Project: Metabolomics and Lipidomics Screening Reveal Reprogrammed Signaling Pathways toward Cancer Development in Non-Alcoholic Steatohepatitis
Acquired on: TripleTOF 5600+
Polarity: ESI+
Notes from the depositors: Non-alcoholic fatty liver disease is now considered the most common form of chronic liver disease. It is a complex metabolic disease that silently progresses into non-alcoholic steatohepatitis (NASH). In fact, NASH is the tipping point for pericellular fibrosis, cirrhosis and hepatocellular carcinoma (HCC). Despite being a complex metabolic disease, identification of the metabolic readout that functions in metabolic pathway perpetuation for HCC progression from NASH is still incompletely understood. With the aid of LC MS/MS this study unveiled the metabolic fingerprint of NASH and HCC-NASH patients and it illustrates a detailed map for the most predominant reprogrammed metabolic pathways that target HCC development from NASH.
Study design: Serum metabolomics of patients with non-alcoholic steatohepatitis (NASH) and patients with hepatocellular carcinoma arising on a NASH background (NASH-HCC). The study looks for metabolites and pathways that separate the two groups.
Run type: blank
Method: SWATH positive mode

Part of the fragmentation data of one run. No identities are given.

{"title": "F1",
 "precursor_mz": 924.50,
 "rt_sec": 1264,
 "peaks": [[472.5732,19],[634.4068,46],[636.4066,33],[638.4158,34],[676.4133,19],[678.4156,20],[689.4064,20],[692.3778,41],[694.3823,65],[696.3735,45],[706.3684,20],[708.3461,43],[710.3463,20],[712.3335,23],[714.3588,19],[745.3791,26],[748.3438,33],[766.3036,25],[768.3177,28],[770.3027,41],[776.3827,19],[786.2868,19],[822.3080,23],[838.2512,46],[840.2606,24],[896.2326,20],[901.6500,34],[904.6514,29],[906.6442,22],[907.2372,26],[908.2490,36],[911.6555,20],[913.5741,28],[914.1950,20],[922.0165,100],[922.2800,19]]}

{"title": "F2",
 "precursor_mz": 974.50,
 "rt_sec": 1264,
 "peaks": [[112.8955,40],[260.7635,38],[472.5763,45],[634.4232,39],[636.4265,39],[638.4181,52],[690.3622,41],[692.3871,98],[696.3829,55],[710.3384,70],[712.3398,55],[750.3419,43],[754.3185,43],[766.3246,38],[768.2872,46],[786.2358,44],[840.2319,50],[844.2432,94],[850.2297,50],[860.2118,69],[879.2460,54],[898.1980,60],[900.2004,94],[902.1823,57],[916.1627,39],[918.1481,100],[922.1680,40],[928.1456,37],[932.1768,55],[951.2108,48],[952.6606,51],[953.6621,43],[964.7248,70],[965.7145,84],[966.5606,48],[970.1616,49]]}

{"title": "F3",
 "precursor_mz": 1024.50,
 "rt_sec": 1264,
 "peaks": [[112.8962,17],[542.5096,19],[616.4559,16],[680.3956,34],[706.3486,31],[708.3536,31],[710.3463,68],[712.3586,22],[714.3351,33],[770.3337,32],[786.3229,18],[796.5154,19],[856.2018,44],[858.1960,48],[869.2448,34],[885.4669,24],[976.1340,26],[1001.0980,31],[1004.0950,21],[1006.0776,68],[1006.1761,21],[1006.6510,21],[1007.9240,36],[1008.0894,47],[1010.0769,100],[1010.7032,42],[1012.0961,71],[1014.7327,21],[1015.5966,21],[1015.7628,47],[1016.0287,40],[1016.8482,26],[1017.1545,37],[1019.1071,63],[1020.0887,31],[1022.0789,26]]}

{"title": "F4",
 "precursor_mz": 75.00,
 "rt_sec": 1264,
 "peaks": [[50.0150,2],[51.0215,4],[52.0315,2],[53.0017,18],[53.0373,12],[54.0073,5],[58.0629,2],[59.0488,100],[60.0478,11],[60.0806,4],[61.0286,10],[67.0569,4],[68.0504,3],[69.0432,22],[70.0627,15],[72.0819,7],[73.0670,4]]}

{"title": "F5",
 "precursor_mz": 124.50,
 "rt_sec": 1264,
 "peaks": [[51.0229,12],[53.0026,10],[55.0552,14],[57.0327,8],[58.0662,41],[59.0484,100],[59.0727,17],[60.0489,8],[61.0275,17],[65.0370,50],[67.0474,9],[72.0803,14],[73.0632,70],[77.0374,23],[78.0339,9],[79.0533,19],[81.0692,16],[89.0585,13],[91.0542,20],[92.0491,12],[93.0564,18],[100.0754,12],[103.0528,11],[105.0667,10],[106.0623,11],[107.0704,28],[108.0784,19],[109.0090,20],[109.0599,10],[109.1010,10],[111.0649,10],[114.0892,16],[118.0845,95],[120.0823,20],[121.0276,35],[122.0958,29]]}

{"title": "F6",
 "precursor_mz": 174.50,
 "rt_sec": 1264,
 "peaks": [[55.0546,7],[57.0697,10],[59.0486,10],[65.0379,10],[67.0540,7],[73.0640,18],[77.0373,7],[81.0704,13],[91.0525,12],[102.0909,12],[105.0684,8],[107.0482,9],[112.8941,10],[117.0620,9],[130.0661,9],[132.0810,10],[133.0157,21],[133.0657,8],[135.0434,16],[135.1019,16],[149.0236,66],[150.0270,15],[152.1450,7],[153.0891,7],[156.0809,10],[157.0842,10],[158.0965,11],[158.1541,100],[159.0763,10],[159.1580,7],[161.0945,8],[163.0422,9],[163.1219,8],[164.1399,8],[170.0949,10],[172.1029,14]]}

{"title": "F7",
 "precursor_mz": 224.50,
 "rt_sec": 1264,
 "peaks": [[55.0559,9],[57.0701,8],[69.0704,7],[81.0714,8],[114.8959,10],[117.0716,8],[119.0873,10],[121.0295,9],[128.0647,9],[131.0836,9],[133.1007,12],[135.1187,7],[141.0009,7],[145.1035,19],[149.0236,65],[150.0277,10],[155.0761,10],[159.0685,18],[173.0824,10],[177.0534,15],[177.1287,12],[191.0016,44],[192.9839,10],[201.1280,8],[205.1600,69],[206.1655,10],[207.0325,100],[207.1644,14],[208.0325,19],[209.0190,17],[213.1189,7],[214.0919,9],[217.1108,14],[219.1785,18],[220.1838,26],[222.1138,10]]}

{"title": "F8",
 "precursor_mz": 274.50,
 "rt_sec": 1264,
 "peaks": [[57.0711,2],[121.0296,4],[149.0246,100],[150.0273,14],[201.0477,2],[205.0864,7],[248.9899,5],[256.3011,6],[265.0236,7],[270.2794,3]]}

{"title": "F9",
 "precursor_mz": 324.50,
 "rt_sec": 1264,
 "peaks": [[57.0691,39],[69.0690,27],[71.0847,26],[89.0589,33],[111.1159,46],[112.8944,100],[114.8928,38],[139.0048,28],[147.0790,65],[151.0962,64],[157.0123,33],[159.1194,24],[171.1134,35],[197.9260,31],[199.1643,32],[213.0773,31],[215.0266,27],[241.1887,28],[250.9980,24],[262.7551,26],[281.0544,32],[283.0541,43],[283.1532,24],[287.2173,24],[289.2706,34],[293.2364,35],[301.1411,33],[304.2975,45],[307.2532,43],[311.1026,36],[311.2388,28],[312.3234,25],[313.2571,24],[317.1104,87],[319.2846,45],[321.2177,41]]}

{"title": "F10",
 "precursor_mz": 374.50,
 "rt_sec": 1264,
 "peaks": [[73.0459,32],[89.0592,8],[112.8943,9],[129.0523,13],[133.0861,9],[147.0698,10],[149.0225,61],[151.0963,12],[163.0734,10],[167.0307,10],[195.1239,15],[250.9659,14],[251.0437,12],[266.9987,80],[267.9967,19],[268.9927,19],[281.0499,16],[285.0098,10],[333.2941,8],[335.2936,10],[336.2983,7],[351.9242,10],[352.3236,17],[355.0694,100],[356.0669,37],[357.0639,28],[358.0737,9],[360.3599,10],[362.2870,9],[363.3085,19],[365.1721,7],[368.3931,10],[370.1097,8],[371.0968,29],[371.2512,9],[372.1030,11]]}

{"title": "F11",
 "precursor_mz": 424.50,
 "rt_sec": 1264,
 "peaks": [[73.0457,14],[112.8943,6],[114.8905,4],[129.0180,11],[133.0837,6],[147.0649,20],[148.0678,4],[149.0253,12],[157.0129,6],[185.0802,14],[185.1156,9],[207.0293,10],[221.0853,4],[239.1471,7],[259.1518,6],[273.0683,25],[281.0485,5],[324.9857,12],[326.9886,5],[329.1570,8],[341.0169,100],[342.0184,30],[343.0117,23],[344.0187,5],[359.0296,5],[401.2634,6],[402.2730,4],[406.2698,4],[407.3358,6],[409.2585,5],[412.3047,4],[413.2232,48],[414.2268,18],[415.2810,11],[421.3553,14],[422.3665,4]]}

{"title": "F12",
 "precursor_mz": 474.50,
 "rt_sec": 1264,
 "peaks": [[73.0470,4],[149.0458,16],[167.0563,9],[207.0338,24],[208.0338,7],[209.0315,5],[223.0645,100],[224.0657,30],[225.0599,19],[226.0535,4],[267.0015,13],[267.9991,4],[281.0528,85],[282.0547,31],[283.0507,20],[284.0507,5],[297.0843,46],[298.0843,23],[299.0754,20],[300.0701,6],[341.0206,10],[342.0220,5],[355.0712,29],[356.0706,10],[357.0671,7],[371.1028,35],[372.1039,15],[373.0996,11],[429.0901,9],[430.0904,3],[445.1195,16],[446.1199,8],[447.1180,6],[463.1324,14],[464.1326,9],[465.1230,6]]}

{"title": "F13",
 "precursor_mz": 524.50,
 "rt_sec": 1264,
 "peaks": [[147.0675,3],[221.0849,2],[281.0511,20],[282.0508,7],[283.0496,4],[326.9684,2],[327.1992,2],[341.0157,2],[415.0320,6],[416.0303,3],[501.0858,100],[502.0872,65],[503.0868,61],[503.3310,2],[504.0876,23],[504.3383,3],[505.0843,10],[506.0839,5],[508.5810,5],[519.1342,7],[520.1315,4],[520.3494,2],[521.1327,2],[522.6002,3]]}

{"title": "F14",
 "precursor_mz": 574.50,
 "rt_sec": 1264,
 "peaks": [[89.0585,6],[112.8939,5],[133.0859,15],[177.1118,7],[237.1068,6],[262.7577,6],[371.1016,6],[371.2275,37],[372.2303,8],[373.2356,8],[549.4862,5],[550.5198,5],[550.6229,57],[551.2178,5],[551.2957,5],[551.5027,9],[551.6279,26],[552.2149,5],[552.6253,11],[553.3269,8],[553.4443,6],[556.4369,16],[557.4403,9],[558.4348,6],[561.3501,11],[562.5272,6],[563.3904,5],[563.4788,11],[564.4668,6],[565.3307,5],[565.4401,5],[567.4833,5],[569.4369,7],[570.4589,100],[571.4590,40],[572.4589,9]]}

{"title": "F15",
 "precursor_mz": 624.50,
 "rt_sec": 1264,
 "peaks": [[89.0595,6],[133.0843,12],[177.1121,5],[221.0831,10],[281.0505,7],[282.0456,4],[334.6871,4],[336.6909,4],[355.0678,31],[356.0674,19],[357.0618,9],[358.0690,4],[400.9857,4],[415.0289,4],[415.2542,29],[416.2612,6],[597.4577,3],[600.4561,6],[601.4249,6],[605.3779,4],[605.4728,5],[607.4736,6],[609.4501,5],[610.1833,48],[611.1028,4],[611.1858,38],[611.3591,4],[612.1840,21],[613.1858,9],[614.1921,6],[614.4839,100],[615.4869,44],[616.4940,10],[619.4158,5],[620.4293,5],[621.4066,6]]}

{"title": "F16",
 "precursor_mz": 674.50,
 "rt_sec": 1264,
 "peaks": [[89.0584,3],[133.0850,8],[177.1109,5],[221.0843,4],[341.0202,7],[355.0652,3],[429.0852,12],[430.0869,5],[431.0906,5],[459.2787,28],[460.2778,5],[563.5064,3],[600.4857,3],[654.5876,3],[655.3430,3],[655.3886,2],[655.5012,3],[656.5627,3],[657.3869,3],[657.6027,4],[658.5104,100],[659.5100,40],[660.5167,14],[661.5230,4],[663.4547,11],[664.4576,10],[665.3941,2],[665.4406,4],[668.6111,3],[671.4561,5]]}

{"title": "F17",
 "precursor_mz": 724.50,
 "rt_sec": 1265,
 "peaks": [[89.0594,3],[133.0891,7],[177.1142,6],[336.6939,3],[338.6871,3],[459.2873,3],[503.3098,18],[504.3111,7],[547.3323,9],[654.3474,3],[685.5175,4],[701.4059,4],[702.4178,5],[702.5370,100],[703.5435,48],[704.5411,16],[705.4823,5],[705.5405,9],[706.5752,3],[707.4996,7],[708.3589,6],[708.4410,3],[708.5061,7],[712.4266,3],[714.3994,3],[714.5442,6],[716.6699,3],[717.4900,3],[718.5161,3],[719.5229,8],[720.4868,3],[720.5583,3],[721.4993,6],[721.5579,4],[722.5094,7]]}

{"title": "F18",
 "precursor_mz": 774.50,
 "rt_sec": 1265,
 "peaks": [[184.0740,39],[281.0553,13],[355.0692,9],[582.7839,15],[676.4272,9],[751.4891,19],[751.6115,12],[752.4647,10],[753.4649,20],[753.5206,14],[758.2192,50],[758.5756,28],[759.2245,37],[759.4495,13],[759.5783,13],[760.2355,32],[760.4714,10],[760.5768,55],[761.2343,20],[761.5831,30],[761.6447,14],[762.2109,13],[762.5714,9],[762.6262,15],[763.5049,9],[765.3646,9],[765.5209,13],[766.5513,14],[767.4878,100],[768.4986,40],[768.6403,18],[769.5036,36],[770.4964,15],[771.5974,9],[772.3628,9]]}

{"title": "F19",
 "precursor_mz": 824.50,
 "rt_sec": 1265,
 "peaks": [[184.0720,69],[356.0709,28],[624.6332,31],[626.6274,61],[694.3671,31],[766.4434,26],[800.6132,69],[801.6829,28],[802.5858,33],[802.6863,44],[805.6055,39],[808.4724,27],[809.5043,39],[811.5079,100],[812.5490,30],[813.5086,41],[813.6759,68],[814.5334,32],[815.5363,39],[815.6978,43],[816.7034,30],[817.4917,35],[817.6158,36],[818.4775,38],[818.6149,38],[819.4799,30],[819.6298,35],[819.7192,36],[820.5900,52],[822.5582,27]]}

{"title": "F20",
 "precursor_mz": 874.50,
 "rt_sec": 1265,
 "peaks": [[484.5475,58],[486.5641,47],[546.5067,52],[560.4930,65],[579.5305,58],[597.4996,52],[615.4746,50],[618.4563,70],[622.4341,53],[645.5453,56],[650.5208,100],[652.5293,75],[664.4877,52],[666.4986,65],[668.4832,78],[670.5103,49],[671.4545,73],[678.4116,47],[685.4224,42],[689.4251,47],[728.4521,60],[834.4577,52],[853.5358,44],[855.2692,41],[855.5317,91],[855.6951,47],[856.5133,65],[857.5425,47],[861.5043,41],[861.5544,59],[861.6088,71],[862.6025,71],[863.6125,53],[865.5621,53],[865.6512,41],[870.5677,48]]}

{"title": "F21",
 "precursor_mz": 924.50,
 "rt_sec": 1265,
 "peaks": [[634.4100,42],[636.4176,24],[676.3995,23],[690.3895,46],[691.4155,23],[692.3766,52],[694.3827,48],[696.3755,51],[698.3655,23],[706.3337,30],[708.3557,32],[710.3413,25],[712.3492,43],[752.3311,24],[764.3051,23],[768.3249,38],[770.3027,23],[782.2896,25],[784.2757,38],[804.3651,27],[822.2781,25],[824.2795,40],[828.2682,22],[830.2676,23],[840.2199,25],[842.2288,50],[900.5895,30],[901.7418,30],[902.7451,30],[906.2608,31],[908.6209,23],[909.2452,34],[909.8247,28],[921.5242,25],[922.0173,100],[922.6409,22]]}

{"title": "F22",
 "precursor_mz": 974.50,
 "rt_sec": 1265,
 "peaks": [[112.8970,30],[336.6957,32],[618.4550,33],[634.4108,41],[676.4010,34],[690.3651,35],[692.3923,41],[694.3568,38],[696.3838,78],[706.3614,56],[710.3581,51],[712.3693,33],[770.3093,44],[772.3370,36],[840.2377,46],[844.2316,34],[846.2382,57],[856.2380,31],[858.2045,38],[862.2224,48],[886.1776,31],[914.2025,44],[916.1810,66],[918.2331,30],[950.7319,36],[951.6030,40],[955.4494,36],[958.1535,32],[958.7438,28],[960.1684,28],[960.6688,28],[964.1749,33],[964.7093,100],[966.7473,33],[967.6633,32],[968.6564,32]]}

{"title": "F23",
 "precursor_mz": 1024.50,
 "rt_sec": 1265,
 "peaks": [[562.4847,27],[604.5014,20],[692.4097,22],[708.3384,31],[712.3600,29],[932.1990,30],[956.1393,25],[958.1290,72],[962.1401,26],[974.1440,23],[985.3026,21],[1001.5049,37],[1001.6727,26],[1002.1129,52],[1002.5153,39],[1002.9177,21],[1003.1357,21],[1003.7230,40],[1004.0944,26],[1006.0810,42],[1008.0755,100],[1008.7483,66],[1010.0728,74],[1010.6991,68],[1012.6556,21],[1014.8319,21],[1015.5159,21],[1015.6464,32],[1016.6143,26],[1017.6772,26],[1018.5875,21],[1019.8229,26],[1021.1493,64],[1022.6391,26],[1022.7140,21],[1022.7981,21]]}

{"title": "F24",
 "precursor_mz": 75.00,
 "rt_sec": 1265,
 "peaks": [[50.0120,2],[51.0217,4],[52.0287,2],[53.0012,17],[53.0377,6],[54.0059,2],[55.0529,5],[58.0341,3],[59.0482,100],[60.0443,11],[60.0804,3],[61.0281,10],[65.0379,4],[69.0431,25],[70.0626,11],[72.0791,5],[73.0620,3]]}

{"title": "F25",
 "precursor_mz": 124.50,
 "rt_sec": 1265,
 "peaks": [[55.0537,15],[57.0679,9],[58.0660,75],[59.0491,98],[59.0715,14],[60.0498,9],[65.0395,61],[66.0446,10],[67.0548,10],[72.0811,27],[73.0630,55],[77.0391,35],[78.0339,11],[79.0519,16],[80.0495,11],[81.0702,13],[91.0537,27],[92.0490,13],[93.0595,17],[100.0741,10],[103.0548,12],[106.0652,13],[107.0759,13],[108.0789,27],[109.0092,11],[109.0685,14],[110.0570,12],[111.0793,9],[114.0907,15],[117.0865,9],[118.0852,100],[119.0878,16],[120.0841,11],[121.0305,29],[121.0921,10],[122.0958,32]]}

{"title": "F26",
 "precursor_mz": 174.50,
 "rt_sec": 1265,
 "peaks": [[57.0694,10],[59.0486,11],[65.0384,9],[67.0530,8],[73.0647,15],[75.0261,8],[77.0387,10],[79.0535,8],[89.0589,10],[91.0528,13],[93.0651,9],[102.0904,12],[105.0673,9],[107.0811,10],[112.8942,10],[115.0528,9],[117.0609,12],[121.0279,9],[129.0683,9],[132.0802,11],[133.0123,34],[135.0456,14],[135.1012,16],[141.0701,9],[149.0245,75],[149.1153,8],[150.0305,12],[156.0801,8],[157.0920,8],[158.0990,20],[158.1539,100],[159.0770,8],[159.1552,10],[161.0959,9],[163.1256,11],[170.0971,13]]}

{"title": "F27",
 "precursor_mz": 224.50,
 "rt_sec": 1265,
 "peaks": [[55.0546,6],[57.0714,8],[77.0392,5],[119.0866,7],[121.0297,12],[129.0706,11],[131.0847,6],[133.0130,6],[133.0944,6],[140.9997,6],[145.1023,9],[149.0243,56],[150.0296,6],[155.0706,6],[158.0299,8],[159.0658,10],[173.0818,10],[177.0555,7],[177.1273,7],[185.0838,6],[191.0019,47],[192.0040,10],[192.9923,11],[201.1209,7],[205.1585,52],[206.1648,12],[207.0340,100],[207.1730,13],[208.0362,22],[209.0244,27],[214.0923,5],[217.1087,11],[218.1145,6],[219.1740,8],[220.1818,15],[222.1129,6]]}

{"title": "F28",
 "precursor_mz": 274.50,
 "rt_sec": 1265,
 "peaks": [[57.0701,3],[121.0275,4],[149.0227,100],[150.0244,15],[201.0442,3],[205.0860,8],[207.0298,3],[248.9873,7],[249.9877,2],[256.2983,6],[265.0178,9],[266.0165,2],[267.0090,3],[268.2607,2],[270.2803,5]]}

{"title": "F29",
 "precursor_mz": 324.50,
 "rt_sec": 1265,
 "peaks": [[57.0706,29],[89.0592,31],[97.1002,25],[98.9840,45],[112.8958,94],[114.8925,39],[133.0894,32],[135.0778,26],[139.0008,53],[147.0794,60],[151.0961,100],[157.0130,34],[165.0803,27],[197.9272,27],[199.1690,34],[205.0947,27],[213.1360,27],[221.1935,30],[249.1773,45],[260.7581,37],[270.2668,26],[281.0517,46],[282.0500,35],[283.0478,59],[283.1750,28],[284.0517,39],[289.2720,35],[301.0634,28],[301.1432,34],[304.3028,84],[307.2519,56],[312.2282,28],[314.3438,36],[315.1560,31],[317.1172,65],[319.2805,32]]}

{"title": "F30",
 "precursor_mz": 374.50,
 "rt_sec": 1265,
 "peaks": [[73.0472,30],[112.8962,8],[129.0548,17],[133.0863,9],[147.0687,7],[149.0235,81],[150.0272,10],[163.0744,7],[167.0325,15],[195.1258,10],[227.2020,7],[250.9657,12],[251.0474,8],[266.9998,67],[268.0045,15],[268.9943,12],[279.1685,8],[281.0533,11],[321.2758,8],[333.3006,8],[341.0977,12],[352.3221,11],[355.0713,100],[356.0704,51],[357.0638,24],[358.0620,8],[360.3554,8],[361.2185,8],[363.1668,7],[363.3152,11],[364.3068,11],[365.2889,15],[368.3840,8],[371.1022,32],[371.2502,14],[372.0995,10]]}

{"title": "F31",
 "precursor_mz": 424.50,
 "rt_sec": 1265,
 "peaks": [[73.0470,11],[112.8966,8],[129.0191,18],[133.0889,6],[139.0042,6],[147.0660,18],[149.0249,19],[157.0137,8],[171.1364,8],[185.0837,18],[207.0325,11],[223.0670,8],[239.1517,12],[259.1594,9],[269.1382,7],[273.0700,28],[274.0751,7],[324.9920,8],[329.1615,11],[341.0203,100],[342.0198,38],[343.0170,20],[359.0309,8],[391.3491,7],[401.2615,13],[403.2321,10],[407.3412,7],[408.3461,6],[409.2841,7],[413.2278,83],[414.2297,24],[415.2353,10],[415.2772,18],[416.2646,9],[421.2556,8],[421.3522,15]]}

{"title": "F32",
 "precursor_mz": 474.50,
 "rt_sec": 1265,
 "peaks": [[73.0476,4],[149.0462,14],[167.0569,9],[207.0336,24],[208.0346,7],[209.0272,5],[223.0648,100],[224.0665,26],[225.0605,25],[226.0591,4],[265.0208,4],[267.0005,13],[268.0021,4],[281.0524,74],[282.0535,31],[283.0515,19],[284.0494,4],[297.0851,45],[298.0873,19],[299.0758,18],[300.0758,5],[341.0196,9],[342.0182,4],[355.0724,29],[356.0728,11],[357.0693,7],[371.1038,29],[372.1046,14],[373.1028,10],[429.0912,7],[445.1227,13],[446.1226,8],[447.1188,5],[463.1334,14],[464.1334,8],[465.1343,5]]}

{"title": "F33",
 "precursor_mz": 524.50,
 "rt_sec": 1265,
 "peaks": [[147.0638,3],[221.0832,3],[281.0501,21],[282.0492,7],[283.0468,4],[326.9675,3],[327.2015,2],[341.0176,3],[415.0288,4],[416.0343,2],[501.0845,100],[502.0858,66],[503.0861,64],[504.0864,27],[505.0848,16],[506.0804,6],[508.5733,5],[509.1847,2],[509.4036,2],[512.4160,2],[515.2518,2],[519.1385,6],[520.1489,2],[522.5869,4]]}

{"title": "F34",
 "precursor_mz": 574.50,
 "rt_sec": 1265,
 "peaks": [[89.0574,7],[112.8938,5],[133.0831,13],[177.1119,5],[262.7555,5],[336.6877,4],[371.1066,4],[371.2262,42],[372.2293,7],[373.2434,4],[512.4140,6],[550.4967,4],[550.6230,54],[551.0894,5],[551.4012,4],[551.4995,8],[551.6284,20],[552.1070,4],[552.4960,4],[553.0836,4],[553.4299,11],[554.4193,5],[556.4305,9],[559.4604,4],[561.3279,4],[561.3903,4],[563.4488,5],[565.3743,4],[567.3256,5],[568.3226,4],[569.3674,6],[570.4569,100],[571.4553,36],[572.3923,4],[572.4721,12]]}

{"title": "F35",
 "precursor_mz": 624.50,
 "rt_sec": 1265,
 "peaks": [[89.0581,5],[133.0860,14],[177.1116,6],[221.0836,14],[267.0023,7],[281.0495,10],[282.0493,4],[355.0715,39],[356.0697,18],[357.0696,8],[369.1184,4],[400.9821,4],[413.2195,4],[415.0448,5],[415.2531,32],[416.2528,8],[556.4441,6],[597.4700,4],[598.4451,5],[601.4338,5],[602.4288,5],[604.5069,4],[607.2203,4],[607.4216,4],[609.4499,6],[610.1840,59],[611.1886,35],[612.1804,35],[612.3582,6],[613.1905,11],[613.3436,4],[614.1815,5],[614.4841,100],[615.4866,41],[616.4991,10],[617.4888,4]]}

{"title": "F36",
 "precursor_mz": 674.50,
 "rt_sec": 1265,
 "peaks": [[133.0877,8],[177.1153,5],[207.0353,4],[221.0876,4],[341.0172,7],[355.0654,5],[429.0937,13],[430.0946,5],[459.2794,25],[460.2943,5],[551.3282,3],[607.4113,3],[641.4817,7],[651.5506,4],[655.3842,5],[656.5359,5],[657.4936,5],[658.4268,5],[658.5114,100],[659.5131,53],[660.5214,12],[661.3360,3],[662.5040,5],[663.4554,6],[664.4802,7],[664.5847,4],[665.4435,7],[667.3982,3],[667.4521,3],[668.5828,5],[669.2342,4],[669.3985,3],[669.4512,3]]}

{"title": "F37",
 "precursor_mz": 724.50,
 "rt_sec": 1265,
 "peaks": [[133.0877,9],[177.1137,6],[184.0769,5],[503.3051,21],[504.3053,3],[547.3329,8],[685.5000,5],[692.3997,3],[701.3961,7],[702.5356,100],[703.5381,52],[704.4230,3],[704.5404,17],[705.5085,11],[705.6688,4],[706.5028,10],[707.4998,7],[708.4918,6],[708.5724,4],[709.4546,5],[711.5184,4],[712.4048,4],[713.3411,4],[715.4681,5],[715.5308,5],[716.5259,5],[717.5493,3],[718.6199,3],[719.5333,8],[721.1685,4],[721.5117,9],[721.6380,4],[722.5040,4]]}

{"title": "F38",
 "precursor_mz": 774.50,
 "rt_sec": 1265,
 "peaks": [[184.0713,50],[281.0512,20],[503.1070,13],[527.7693,14],[580.7819,14],[584.7757,13],[694.3764,25],[750.5277,15],[751.4602,16],[752.5003,33],[754.5676,15],[755.4941,17],[755.6161,15],[758.2173,88],[758.5492,27],[759.2223,77],[760.2288,47],[760.5884,63],[761.2209,26],[761.5760,29],[763.5104,21],[763.5626,16],[764.3627,16],[766.5607,42],[767.4905,100],[768.4832,68],[769.4825,37],[770.3009,15],[771.4679,13],[772.5924,26]]}

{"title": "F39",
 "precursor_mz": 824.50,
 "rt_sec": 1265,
 "peaks": [[184.0733,70],[624.6419,44],[626.6379,28],[629.5601,39],[631.5806,33],[802.5897,28],[802.7514,39],[803.6074,30],[804.5689,30],[805.5850,41],[806.5737,39],[809.5862,34],[810.6122,36],[811.5039,100],[812.5298,93],[812.6198,48],[813.6524,64],[814.6694,63],[815.6570,55],[815.7011,34],[816.4406,45],[816.6714,45],[817.5487,73],[817.7002,45],[818.6094,50],[819.6254,50],[820.5229,52],[821.5960,32],[822.5075,38],[822.6157,52]]}

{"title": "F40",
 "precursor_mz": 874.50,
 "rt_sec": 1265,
 "peaks": [[484.5561,42],[486.5554,37],[542.5207,47],[544.5108,49],[546.4943,41],[548.5070,34],[562.4795,34],[588.5012,48],[593.5286,41],[597.5146,43],[618.4347,60],[620.4316,51],[643.5573,42],[647.5575,37],[652.5194,58],[660.4477,33],[664.4346,39],[666.4915,52],[668.5057,41],[670.4705,49],[671.4354,81],[673.4351,45],[676.3995,42],[680.3805,49],[685.4297,36],[728.4381,43],[788.4631,37],[852.5747,34],[855.5481,100],[856.5522,58],[857.5758,34],[860.7219,38],[861.4181,59],[864.5109,47],[866.6209,51],[868.6621,43]]}
